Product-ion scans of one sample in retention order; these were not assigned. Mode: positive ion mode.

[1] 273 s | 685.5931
117.067 17
133.085 21
166.162 17
167.109 18
177.111 33
183.171 51
240.232 999
241.234 144
242.240 62
289.202 20
343.200 16
343.294 587
344.299 87
345.305 43
365.287 22
374.893 17
670.683 17
685.583 175

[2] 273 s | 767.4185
126.052 74
135.119 52
227.131 52
232.133 56
240.231 441
241.240 106
262.214 97
307.271 253
308.273 84
343.294 71
344.302 61
365.133 166
365.278 999
365.887 67
366.279 285
367.291 78
381.260 54
597.827 58

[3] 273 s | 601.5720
109.100 98
124.083 106
131.087 102
188.103 98
196.094 106
219.011 98
225.125 98
240.232 400
256.151 106
277.135 98
301.286 999
302.292 128
323.188 106
328.179 115
365.277 123
369.243 106
567.277 132
599.388 106

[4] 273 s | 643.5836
146.098 95
177.116 75
183.184 75
185.094 71
185.137 71
219.093 75
240.232 999
241.230 231
242.239 133
287.133 82
301.284 143
343.295 612
344.299 187
396.265 78
455.228 82
470.252 78
582.684 75
618.190 75

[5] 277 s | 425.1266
112.075 207
146.069 226
159.978 245
240.232 207
261.113 217
267.158 207
273.220 264
314.173 207
336.172 217
363.275 264
395.071 697
396.078 320
397.196 217
398.171 236
410.096 999
411.097 367
417.701 273
423.236 273

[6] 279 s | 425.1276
97.067 117
144.022 123
165.016 151
165.060 123
173.130 134
179.141 139
191.137 128
192.081 128
205.117 134
234.145 156
237.148 117
317.215 117
340.183 139
384.302 123
408.247 145
410.096 999
411.098 128
423.236 162

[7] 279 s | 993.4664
117.069 687
121.063 687
133.101 749
169.074 718
217.982 687
221.093 749
257.106 999
280.265 718
379.996 687
381.163 718
399.120 906
419.210 718
535.704 999
561.251 843
599.237 718
689.164 780
689.300 937
905.414 812

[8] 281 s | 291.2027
106.086 64
107.089 76
122.107 96
123.081 70
135.119 64
143.043 58
144.144 67
159.079 61
217.197 64
220.171 61
235.138 70
245.194 134
271.278 67
273.188 999
274.191 213
275.188 207
288.288 186
289.292 629

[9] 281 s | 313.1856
105.035 156
106.063 140
107.083 90
109.056 90
116.065 90
123.117 98
133.106 94
149.061 144
149.127 90
197.191 90
238.101 98
250.253 230
276.209 125
280.261 999
292.069 117
296.222 86
298.272 137
311.216 207

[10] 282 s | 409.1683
110.072 832
147.099 799
169.120 633
171.106 999
181.123 799
190.031 666
227.143 666
229.071 666
247.165 765
271.209 666
278.119 633
295.234 899
323.227 699
344.162 633
364.192 832
369.160 666
407.224 699
407.262 866

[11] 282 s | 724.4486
166.080 57
167.032 67
208.033 65
215.132 57
225.017 67
227.200 59
280.264 85
288.282 129
316.283 83
318.086 65
321.222 70
381.167 59
409.161 999
410.168 284
440.277 80
591.857 70
641.354 90
685.302 62

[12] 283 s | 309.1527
102.048 116
115.053 150
128.062 87
133.065 134
137.061 177
147.045 105
147.079 87
161.059 177
162.070 255
178.079 118
179.083 94
189.094 94
213.094 105
229.087 206
235.075 179
255.102 156
277.121 110
309.149 999

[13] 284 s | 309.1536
107.049 706
129.065 434
133.064 525
137.061 706
147.045 394
155.050 474
157.067 444
161.061 798
162.067 817
178.079 424
185.095 565
215.106 394
229.090 686
235.072 918
236.084 394
255.103 777
277.122 999
291.200 414

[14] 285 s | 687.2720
109.061 49
141.121 45
163.139 65
210.126 47
238.028 43
249.151 55
253.096 43
285.686 49
298.176 49
321.364 53
440.198 45
449.912 65
452.264 59
493.972 49
502.291 45
539.322 49
581.197 51
687.263 999

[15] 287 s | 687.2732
126.097 38
212.142 49
243.147 52
250.159 43
252.129 42
341.115 42
345.203 55
400.090 43
403.098 42
455.128 85
456.166 40
460.798 57
489.924 52
608.726 43
684.341 52
685.253 42
685.342 57
687.264 999

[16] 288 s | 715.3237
110.099 59
155.068 70
163.081 65
251.173 61
288.288 398
295.104 61
351.221 59
403.105 110
433.151 117
443.211 65
455.136 94
455.178 59
669.819 59
694.312 89
695.383 63
706.087 61
712.398 72
715.316 999

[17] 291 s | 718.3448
133.065 102
247.162 107
282.162 112
285.182 125
294.145 112
301.160 102
309.179 102
381.198 102
388.907 107
416.248 102
435.244 121
437.254 130
598.527 102
672.383 112
680.408 102
692.153 102
714.205 116
718.335 999

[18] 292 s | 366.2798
110.071 312
111.055 72
111.077 72
155.107 78
156.075 231
157.081 134
195.093 84
222.155 69
261.158 69
263.999 69
322.274 75
329.192 122
330.242 75
331.200 78
335.167 72
348.270 87
349.189 91
366.276 999

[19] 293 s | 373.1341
94.066 536
127.039 611
133.086 536
155.110 444
183.030 666
211.025 777
213.114 481
226.215 611
229.043 462
244.078 722
253.178 500
264.048 481
271.061 925
291.139 481
299.059 555
341.196 648
343.082 740
358.105 999

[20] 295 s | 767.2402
197.081 49
204.123 53
315.850 55
353.194 53
365.063 304
366.064 57
384.985 68
394.921 49
395.110 999
396.115 188
413.113 59
454.919 57
538.649 49
544.697 55
577.695 51
594.962 55
713.446 65
749.665 55

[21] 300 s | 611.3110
121.065 43
125.094 44
133.085 44
135.084 52
139.078 43
142.100 44
171.104 43
189.163 52
209.043 43
229.161 43
286.160 43
290.149 43
305.130 72
326.204 43
543.258 48
609.298 72
609.349 52
611.305 999

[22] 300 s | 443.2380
149.103 59
181.131 59
312.127 74
327.161 90
338.311 61
341.166 85
342.174 85
354.129 61
357.125 174
386.166 336
387.165 125
388.166 77
409.255 92
415.199 300
415.340 61
416.199 105
441.701 67
443.233 999

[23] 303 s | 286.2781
109.066 52
115.054 55
117.056 57
137.137 72
153.125 60
169.126 85
179.186 52
193.159 80
205.192 55
207.139 67
238.257 75
245.979 55
246.141 57
250.122 55
250.252 75
268.264 999
269.264 216
286.278 57

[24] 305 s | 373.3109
146.081 90
148.046 26
161.996 25
173.091 25
184.035 30
188.936 26
222.123 28
233.089 28
254.247 999
255.249 175
260.163 31
265.119 32
277.219 31
327.294 44
356.210 32
357.223 29
370.299 28
373.306 589

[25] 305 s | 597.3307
107.085 144
109.102 90
125.100 76
130.048 76
155.100 79
194.017 83
225.881 97
227.161 76
231.091 87
233.082 79
271.141 90
323.213 79
345.195 79
357.173 79
370.656 76
451.220 79
595.344 267
597.326 999

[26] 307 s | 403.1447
116.063 438
158.074 491
175.082 421
211.098 491
229.150 456
231.062 578
241.053 649
259.056 999
283.078 421
287.057 666
297.031 473
301.079 649
312.061 561
314.043 473
315.046 543
330.078 595
373.088 999
388.122 736

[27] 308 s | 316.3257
109.065 46
121.101 52
149.060 191
150.065 50
191.150 59
200.132 57
202.106 46
215.127 46
230.802 52
251.205 50
264.280 68
265.251 50
279.234 116
280.252 48
281.204 50
282.280 77
300.289 175
316.323 999

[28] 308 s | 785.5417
211.207 24
268.264 999
269.267 136
270.267 11
371.327 716
372.330 202
373.330 24
437.190 13

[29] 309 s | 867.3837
159.107 23
168.013 23
268.263 40
299.048 24
356.021 23
390.049 24
393.330 23
437.192 44
451.263 33
453.168 999
453.268 26
454.173 179
455.164 158
456.181 51
489.444 23
617.202 26
674.958 23
865.439 34

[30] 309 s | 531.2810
109.067 58
119.086 999
120.089 120
126.075 58
133.062 120
134.074 54
179.101 58
185.847 62
217.120 129
235.150 75
247.137 86
263.125 201
264.132 66
307.120 101
397.203 270
398.207 120
411.190 88
415.210 86

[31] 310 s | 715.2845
117.033 122
137.058 210
138.063 63
145.029 469
146.032 110
149.059 102
151.041 61
151.080 67
177.055 999
178.058 188
221.117 90
247.060 143
251.022 59
295.130 116
327.158 196
328.160 163
437.192 104
591.224 67

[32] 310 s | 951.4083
148.077 461
152.082 353
173.076 338
181.123 384
249.148 353
437.196 999
473.208 476
473.297 369
487.261 369
537.344 353
543.242 353
723.796 369
863.352 461
907.401 922
908.398 415
909.401 384
912.519 430
948.446 369

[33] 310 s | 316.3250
106.046 47
121.100 47
149.061 104
150.062 78
163.115 43
192.136 52
197.005 47
197.050 52
212.165 57
221.116 47
227.180 47
233.191 52
236.206 45
244.218 59
279.236 107
301.208 45
314.210 36
316.322 999

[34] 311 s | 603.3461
107.085 50
123.081 48
125.096 133
153.090 57
227.128 477
228.130 66
379.213 80
397.223 474
398.223 124
415.232 999
416.236 353
417.234 66
549.304 141
567.318 466
568.325 124
585.326 419
586.330 179
587.340 71

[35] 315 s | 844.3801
91.055 644
107.046 709
143.062 644
207.125 644
286.143 677
291.088 709
316.331 741
323.081 677
375.106 677
452.675 741
486.116 709
546.387 677
561.864 870
594.284 677
632.599 677
697.305 999
740.272 677
772.360 773

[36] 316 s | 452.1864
111.044 81
155.069 152
156.073 108
163.027 85
217.104 127
233.075 66
251.078 197
254.172 54
255.059 71
273.065 64
291.071 66
361.116 91
415.292 73
417.230 60
434.259 58
441.722 89
444.205 66
452.183 999

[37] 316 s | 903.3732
119.087 55
143.109 57
182.077 78
205.084 55
231.183 65
245.135 52
334.160 68
420.290 60
455.135 60
540.372 55
548.825 63
549.990 57
645.374 73
656.793 52
766.377 60
782.371 60
837.501 63
903.364 999

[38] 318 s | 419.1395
112.090 436
120.087 399
128.086 399
135.119 472
137.100 436
149.061 399
180.004 545
207.987 454
228.037 472
229.041 454
229.939 618
303.052 872
324.183 490
328.057 509
331.044 636
389.103 490
403.256 472
417.256 999

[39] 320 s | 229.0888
95.049 64
105.034 203
108.017 51
123.080 51
127.077 54
131.960 51
136.017 61
141.958 54
149.054 73
151.040 450
152.040 61
153.088 56
159.971 51
167.143 51
167.951 51
195.104 51
217.129 66
229.087 999

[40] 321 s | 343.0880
105.034 720
106.036 145
149.060 999
150.062 163
150.982 110
163.075 226
164.077 141
194.974 151
212.982 226
227.127 104
239.000 195
265.014 192
266.004 123
267.013 126
269.010 101
283.029 214
325.200 113
343.084 974

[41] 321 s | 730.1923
105.034 189
149.062 360
197.014 125
215.020 143
253.127 79
337.098 125
397.751 82
405.028 88
415.053 116
415.229 88
416.063 533
417.069 241
418.086 125
419.249 82
434.075 999
435.080 445
576.644 88
727.318 82

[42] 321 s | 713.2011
105.033 133
149.059 150
160.991 161
179.014 86
190.994 79
215.020 161
216.026 86
241.164 82
276.163 86
285.060 116
371.081 120
398.076 89
399.073 999
400.081 274
404.220 99
417.086 359
418.090 137
453.470 103

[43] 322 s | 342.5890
105.033 976
106.040 263
132.976 194
149.059 999
150.986 410
163.075 596
175.077 201
197.120 232
211.989 225
212.983 256
217.137 201
220.994 271
253.111 372
267.016 418
281.034 217
282.269 225
283.025 286
340.111 465

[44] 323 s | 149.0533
99.888 101
105.034 999
106.036 442

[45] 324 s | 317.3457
105.034 216
106.037 32
109.110 31
137.128 41
149.060 999
150.063 99
212.083 32
222.102 31
232.081 43
234.955 35
245.225 32
255.175 32
260.150 31
279.192 31
287.106 55
288.124 32
301.236 39
315.281 40

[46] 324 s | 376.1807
95.087 98
105.034 361
105.086 71
125.062 91
149.060 999
149.134 84
151.066 88
161.102 88
176.929 81
199.997 74
209.141 71
225.060 95
235.098 74
255.242 71
268.121 78
305.978 78
337.104 122
374.236 78

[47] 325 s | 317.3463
93.070 46
105.033 401
106.037 104
133.098 65
149.060 999
150.064 269
155.102 61
157.124 60
163.035 60
177.090 54
208.175 48
215.089 52
217.140 50
245.225 54
263.232 131
279.229 73
299.258 71
299.310 54

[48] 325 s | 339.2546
95.048 36
107.087 34
110.977 33
139.111 37
141.955 57
159.971 31
163.076 31
165.098 33
229.107 31
230.103 53
238.157 36
244.072 33
275.159 49
305.151 36
337.029 40
337.104 999
337.235 37
339.250 543

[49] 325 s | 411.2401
117.072 70
130.048 81
161.049 70
166.134 70
199.129 70
219.208 74
221.859 70
237.151 147
244.115 77
249.147 88
250.122 70
279.055 77
279.241 81
321.179 96
332.309 74
387.200 85
409.196 999
411.237 627

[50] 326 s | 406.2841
107.047 189
123.084 63
135.079 239
137.023 81
161.097 63
172.093 63
173.091 63
175.113 73
191.107 999
192.110 249
201.148 205
227.124 87
237.149 611
238.154 189
245.142 139
252.110 92
268.971 68
371.244 81

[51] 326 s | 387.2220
93.072 79
107.050 58
131.075 49
135.081 63
145.065 132
145.875 44
147.078 79
173.096 257
174.098 71
191.107 999
192.111 128
201.159 82
227.126 53
237.149 416
238.149 53
282.278 61
371.239 49
385.250 71

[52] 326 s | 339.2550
97.976 56
127.080 60
135.084 84
141.957 79
153.039 47
163.073 45
171.968 88
180.023 51
219.084 54
221.118 49
223.106 51
241.114 56
275.126 47
292.205 60
294.282 51
319.212 47
337.105 999
337.233 79

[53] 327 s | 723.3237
91.053 54
103.070 54
105.070 45
117.070 45
121.098 45
183.122 56
198.140 50
205.104 71
335.225 151
337.105 999
338.106 117
339.257 78
382.053 52
409.201 88
515.315 47
586.843 50
645.314 91
703.392 52

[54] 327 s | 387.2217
107.045 83
149.094 90
173.095 219
191.108 999
192.110 119
237.148 571
238.152 183
252.110 133
254.249 244
270.075 93
282.279 108
287.160 86
368.225 86
371.244 151
385.213 104
385.243 97
385.342 122
387.218 86

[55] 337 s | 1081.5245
111.041 152
127.076 146
131.089 179
155.073 999
156.076 212
173.082 569
177.090 146
199.101 238
217.108 589
218.118 146
261.135 212
284.119 205
327.140 271
345.151 179
390.181 185
650.297 172
848.757 152
1066.883 159

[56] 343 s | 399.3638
95.085 22
119.086 18
137.125 18
139.111 18
147.081 24
154.929 19
191.107 41
209.114 29
222.084 20
294.013 19
296.295 999
297.298 211
298.298 34
353.160 25
381.268 30
394.179 22
397.371 22
399.362 123

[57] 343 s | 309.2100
93.072 78
99.085 68
111.109 65
120.092 72
123.045 117
123.115 72
124.050 75
157.888 65
175.159 65
190.096 75
193.122 999
194.127 153
195.124 68
205.993 78
267.158 68
291.200 153
299.152 75
307.154 88

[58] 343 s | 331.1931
105.034 210
111.120 184
133.102 125
149.061 999
150.064 131
157.022 191
192.094 131
209.116 138
225.117 125
229.180 131
237.219 85
248.208 138
257.170 151
271.206 125
294.213 105
307.137 131
329.207 138

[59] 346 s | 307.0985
105.072 62
107.076 62
109.027 95
125.099 98
137.097 62
138.989 67
147.078 67
153.090 108
163.073 240
165.092 203
171.104 196
189.119 62
245.186 116
249.113 72
263.201 77
273.190 170
291.195 999
292.196 67

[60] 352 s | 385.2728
110.066 68
138.098 59
141.087 131
147.073 59
171.140 56
182.112 164
195.115 59
237.222 54
311.188 62
326.298 56
342.243 143
355.129 71
361.227 71
366.271 45
367.162 62
367.200 56
383.200 65
385.268 999

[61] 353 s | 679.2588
109.102 68
187.028 65
249.183 65
259.983 65
317.181 92
335.195 190
337.104 999
338.104 145
339.146 65
341.240 80
354.148 74
365.136 614
366.140 127
484.307 71
505.242 80
677.316 107
677.395 83
677.438 74

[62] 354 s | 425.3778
108.056 60
109.096 48
131.109 63
135.047 55
145.102 55
153.086 50
155.068 55
183.052 50
216.183 53
230.228 58
237.142 55
243.264 55
283.041 50
322.310 999
323.313 367
324.312 143
381.140 60
425.374 307

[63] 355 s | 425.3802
99.056 117
100.055 44
102.057 40
156.082 45
160.134 69
182.117 42
201.160 40
245.004 44
267.158 42
316.150 40
321.325 40
322.309 999
323.314 206
324.316 79
357.177 47
401.154 47
409.316 42
423.329 44

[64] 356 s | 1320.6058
107.081 72
147.111 68
164.083 72
175.074 82
176.083 68
217.105 68
334.916 82
355.149 198
356.147 72
372.118 72
517.266 68
592.066 75
681.299 123
697.257 75
748.299 72
1012.563 79
1316.627 79
1320.588 999

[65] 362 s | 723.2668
126.983 39
166.129 45
213.136 35
319.180 42
320.043 43
362.120 40
365.131 40
379.144 56
381.109 999
382.113 312
383.115 209
384.113 59
427.210 37
514.241 35
538.021 37
542.300 39
551.253 37
721.467 77

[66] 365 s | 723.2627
121.100 23
133.083 18
163.075 31
173.060 19
195.123 29
323.170 18
353.231 20
365.139 98
379.153 23
381.110 999
382.113 245
383.108 149
384.117 39
385.117 20
423.225 18
430.211 18
551.291 19
691.463 19

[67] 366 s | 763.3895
105.033 24
121.100 16
146.980 93
203.043 20
203.102 14
221.054 28
279.171 17
321.143 74
365.137 172
366.139 44
419.071 17
421.233 999
422.236 168
423.237 50
435.089 21
436.091 15
437.088 18
761.230 17

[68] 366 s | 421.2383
163.076 81
301.170 67
321.144 64
365.138 135
366.130 67
405.317 47
419.132 91
421.232 999

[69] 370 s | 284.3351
111.086 78
129.062 99
129.093 78
136.124 71
139.076 81
147.116 85
149.132 78
181.164 81
183.133 78
197.156 74
231.234 78
237.223 110
238.223 85
249.220 106
251.208 74
264.235 74
267.230 81
284.331 999

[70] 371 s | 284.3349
95.087 48
96.090 42
97.063 44
97.100 46
111.116 76
116.078 48
135.119 70
149.130 66
161.130 44
195.140 60
197.145 46
221.223 46
226.063 48
231.209 104
265.222 46
265.248 52
267.228 62
284.331 999

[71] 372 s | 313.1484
91.054 449
105.033 238
121.033 102
135.077 84
136.087 98
141.093 77
147.109 88
149.024 999
149.060 435
150.025 151
151.024 116
205.994 95
215.065 84
223.182 88
263.144 77
277.221 88
295.165 81
311.161 77

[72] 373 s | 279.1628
93.034 29
97.076 32
105.068 31
109.104 31
121.026 104
137.065 34
149.023 999
150.025 113
150.105 31
151.166 34
167.032 34
205.086 57
223.091 34
235.129 29
243.215 31
245.229 79
259.147 40
277.208 53

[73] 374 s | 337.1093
101.064 418
151.096 746
152.104 343
153.101 388
154.007 358
175.986 388
179.101 358
257.148 418
275.110 581
275.155 567
291.124 388
309.136 462
311.140 581
314.137 641
316.140 701
318.690 388
319.284 999
335.212 373

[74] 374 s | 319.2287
124.123 742
125.099 542
128.865 599
165.129 571
239.131 714
254.245 571
257.145 914
263.205 542
275.156 999
301.146 657
310.145 542
317.212 799

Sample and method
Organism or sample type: Homo sapiens
Instrument: maXis
Preparation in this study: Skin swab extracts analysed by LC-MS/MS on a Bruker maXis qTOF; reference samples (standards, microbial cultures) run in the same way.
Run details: material: skin swab
Dataset: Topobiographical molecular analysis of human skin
